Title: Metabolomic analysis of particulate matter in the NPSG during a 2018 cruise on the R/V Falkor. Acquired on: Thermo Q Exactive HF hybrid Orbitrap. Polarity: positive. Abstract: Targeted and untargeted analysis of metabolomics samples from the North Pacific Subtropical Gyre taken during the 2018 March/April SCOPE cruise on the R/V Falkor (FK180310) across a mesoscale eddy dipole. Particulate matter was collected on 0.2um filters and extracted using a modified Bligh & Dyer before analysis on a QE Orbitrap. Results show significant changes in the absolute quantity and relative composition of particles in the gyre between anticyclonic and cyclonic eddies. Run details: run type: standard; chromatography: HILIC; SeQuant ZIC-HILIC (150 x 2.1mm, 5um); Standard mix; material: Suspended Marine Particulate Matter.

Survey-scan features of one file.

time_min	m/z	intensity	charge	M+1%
21.36	709.784	4.1e5	-	-
21.36	855.765	3.9e5	-	-
21.36	572.851	3.7e5	-	-
21.36	812.803	3.6e5	-	-
21.36	854.794	2.7e5	-	-
21.38	488.831	4.2e5	-	-
21.38	613.338	3.7e5	-	-
21.39	747.830	9.7e5	-	-
21.39	169.980	5.7e5	-	-
21.39	873.803	4.1e5	-	-
21.39	644.840	2.9e5	-	-
21.39	835.756	2.8e5	-	-
21.41	864.784	1.0e6	-	-
21.41	801.815	8.1e5	-	-
21.41	802.782	6.4e5	-	-
21.41	823.795	3.8e5	-	-
21.41	870.702	3.0e5	-	-
21.41	731.762	2.8e5	-	-
21.41	624.329	2.7e5	2	54
21.42	128.954	3.9e8	-	-
21.42	234.918	1.1e8	-	-
21.42	380.900	9.5e6	-	-
21.42	208.939	7.2e6	-	-
21.42	314.903	5.2e6	1	3
21.42	758.821	2.5e6	1	11
21.42	769.812	2.4e6	-	-
21.42	275.914	2.3e6	-	-
21.42	842.803	1.7e6	-	-
21.42	581.838	1.5e6	-	-
21.42	541.818	1.3e6	-	-
21.42	844.774	1.1e6	-	-
21.42	749.802	1.0e6	-	-
21.42	381.878	1.0e6	-	-
21.42	789.821	8.3e5	-	-
21.42	676.773	8.3e5	-	-
21.42	698.766	8.3e5	-	-
21.42	466.842	8.1e5	-	-
21.42	625.795	7.0e5	-	-
21.42	403.886	6.9e5	-	-
21.42	686.331	5.5e5	-	-
21.42	572.807	4.4e5	-	-
21.42	320.904	4.3e5	-	-
21.42	528.887	4.2e5	-	-
21.42	695.851	4.1e5	-	-
21.42	697.322	4.0e5	-	-
21.42	824.764	3.7e5	-	-
21.42	718.835	3.5e5	-	-
21.42	466.887	3.4e5	-	-
21.42	554.815	3.2e5	-	-
21.42	677.311	3.1e5	-	-
21.42	602.849	3.0e5	-	-
21.42	612.868	2.9e5	-	-
21.42	885.797	2.8e5	-	-
21.44	62.982	4.3e7	-	-
21.44	236.922	1.3e6	-	-
21.44	297.922	6.2e5	-	-
21.44	831.813	6.1e5	-	-
21.44	677.814	4.9e5	-	-
21.44	128.576	4.5e5	-	-
21.44	129.333	4.3e5	-	-
21.44	94.546	3.7e5	-	-
21.44	634.851	3.7e5	-	-
21.44	655.331	3.6e5	-	-
21.44	647.779	2.8e5	-	-
21.44	666.320	2.8e5	2	78
21.45	298.923	3.0e5	-	-
21.47	168.946	4.9e7	-	-
21.47	212.936	5.2e6	1	3
21.47	610.865	4.7e6	1	9
21.47	694.848	4.3e6	-	-
21.47	822.793	3.0e6	-	-
21.47	420.867	3.0e6	-	-
21.47	884.794	2.3e6	-	-
21.47	442.901	1.6e6	-	-
21.47	804.758	1.5e6	-	-
21.47	634.820	1.3e6	-	-
21.47	764.739	1.3e6	-	-
21.47	826.738	1.2e6	-	-
21.47	742.754	1.1e6	-	-
21.47	862.812	1.0e6	-	-
21.47	605.792	7.5e5	-	-
21.47	687.802	6.7e5	-	-
21.47	122.097	6.1e5	-	-
21.47	382.879	5.8e5	-	-
21.47	875.775	5.6e5	-	-
21.47	729.793	5.6e5	-	-
21.47	170.950	5.2e5	-	-
21.47	678.775	4.8e5	-	-
21.47	751.774	4.5e5	-	-
21.47	866.758	4.1e5	-	-
21.47	739.312	4.1e5	2	133
21.47	815.747	3.4e5	-	-
21.47	104.009	2.9e5	-	-
21.48	274.910	8.8e7	-	-
21.48	340.882	4.4e7	1	3
21.48	380.874	2.6e7	-	-
21.48	318.900	2.1e7	1	4
21.48	296.918	1.4e7	-	-
21.48	402.882	1.4e7	-	-
21.48	424.864	1.2e7	1	5
21.48	526.883	1.1e7	1	8
21.48	486.865	1.0e7	1	7
21.48	464.883	9.9e6	1	6
21.48	486.839	9.8e6	1	6
21.48	632.847	9.3e6	1	10
21.48	552.811	9.3e6	1	6
21.48	548.865	9.2e6	1	8
21.48	570.847	8.8e6	1	8
21.48	716.830	8.3e6	1	12
21.48	654.830	6.5e6	1	10
21.48	508.847	6.2e6	1	6
21.48	800.812	5.6e6	-	-
21.48	592.829	5.0e6	1	8
21.48	252.928	4.6e6	-	-
21.48	676.811	4.3e6	-	-
21.48	530.829	4.2e6	-	-
21.48	738.812	4.1e6	1	13
21.48	614.812	4.0e6	1	8
21.48	358.918	3.5e6	-	-
21.48	636.794	3.3e6	-	-
21.48	658.775	3.3e6	1	9
21.48	592.803	3.1e6	1	8
21.48	674.839	2.7e6	1	12
21.48	778.830	2.7e6	1	11
21.48	698.794	2.6e6	1	12
21.48	685.830	2.6e6	1	12
21.48	601.847	2.6e6	-	-
21.48	727.821	2.6e6	1	15
21.48	130.958	2.5e6	-	-
21.48	358.893	2.5e6	-	-
21.48	643.838	2.3e6	-	-
21.48	696.821	2.0e6	1	16
21.48	354.895	2.0e6	-	-
21.48	811.803	1.9e6	-	-
21.48	720.776	1.8e6	1	12
21.48	760.793	1.7e6	-	-
21.48	612.838	1.7e6	-	-
21.48	559.856	1.7e6	-	-
21.48	782.775	1.5e6	-	-
21.48	853.794	1.5e6	-	-
21.48	665.820	1.5e6	1	14
21.48	780.802	1.5e6	1	15
21.48	623.829	1.4e6	-	-
21.48	663.848	1.4e6	-	-
21.48	705.839	1.2e6	-	-
21.48	276.914	1.2e6	-	-
21.48	621.856	1.2e6	-	-
21.48	791.793	1.1e6	-	-
21.48	707.811	1.1e6	-	-
21.48	718.801	9.5e5	-	-
21.48	833.784	9.0e5	-	-
21.48	550.837	8.6e5	-	-
21.48	435.856	8.1e5	-	-
21.48	656.801	7.6e5	-	-
21.48	667.794	6.3e5	-	-
21.48	398.885	5.9e5	-	-
21.48	771.783	5.7e5	-	-
21.48	801.313	5.1e5	-	-
21.48	770.313	4.9e5	2	87
21.48	128.876	4.8e5	-	-
21.48	854.294	4.8e5	-	-
21.48	94.546	4.6e5	-	-
21.48	843.304	4.1e5	2	74
21.48	455.864	3.9e5	-	-
21.48	404.887	3.8e5	-	-
21.48	382.904	3.5e5	-	-
21.48	689.773	3.2e5	-	-
21.48	664.350	3.2e5	-	-
21.48	540.347	3.0e5	2	69
21.48	865.284	2.7e5	-	-
21.50	446.846	1.8e7	1	6
21.50	64.016	5.3e6	-	-
21.50	129.957	4.5e6	-	-
21.50	590.856	1.8e6	1	12
21.50	539.847	1.4e6	1	15
21.50	528.856	1.3e6	-	-
21.50	645.809	1.1e6	-	-
21.50	497.855	1.0e6	-	-
21.50	603.818	9.6e5	-	-
21.50	561.830	8.9e5	-	-
21.50	519.837	7.7e5	-	-
21.50	728.322	7.6e5	2	50
21.50	499.828	6.7e5	-	-
21.50	717.332	6.2e5	-	-
21.50	813.775	6.2e5	-	-
21.50	393.864	6.2e5	-	-
21.50	740.782	5.8e5	-	-
21.50	444.854	5.6e5	-	-
21.50	602.349	5.3e5	-	-
21.50	675.340	5.3e5	2	59
21.50	413.860	5.2e5	-	-
21.50	118.123	5.2e5	-	-
21.50	466.856	5.2e5	2	29
21.50	236.071	5.0e5	-	-
21.50	633.350	4.9e5	-	-
21.50	381.904	4.9e5	-	-
21.50	644.340	4.6e5	-	-
21.50	823.295	4.3e5	-	-
21.50	793.765	4.1e5	-	-
21.50	372.893	4.0e5	-	-
21.50	781.303	3.7e5	2	61
21.50	105.043	3.2e5	-	-
21.50	885.295	3.1e5	-	-
21.50	560.358	3.1e5	-	-
21.50	706.341	3.0e5	-	-
21.50	106.972	2.9e5	-	-
21.50	708.312	2.8e5	-	-
21.50	582.339	2.6e5	2	46
21.51	94.046	3.1e6	-	-
21.51	848.718	2.9e5	-	-
21.53	82.538	1.5e6	-	-
21.53	110.072	1.2e6	-	-
21.53	165.114	3.8e5	-	-
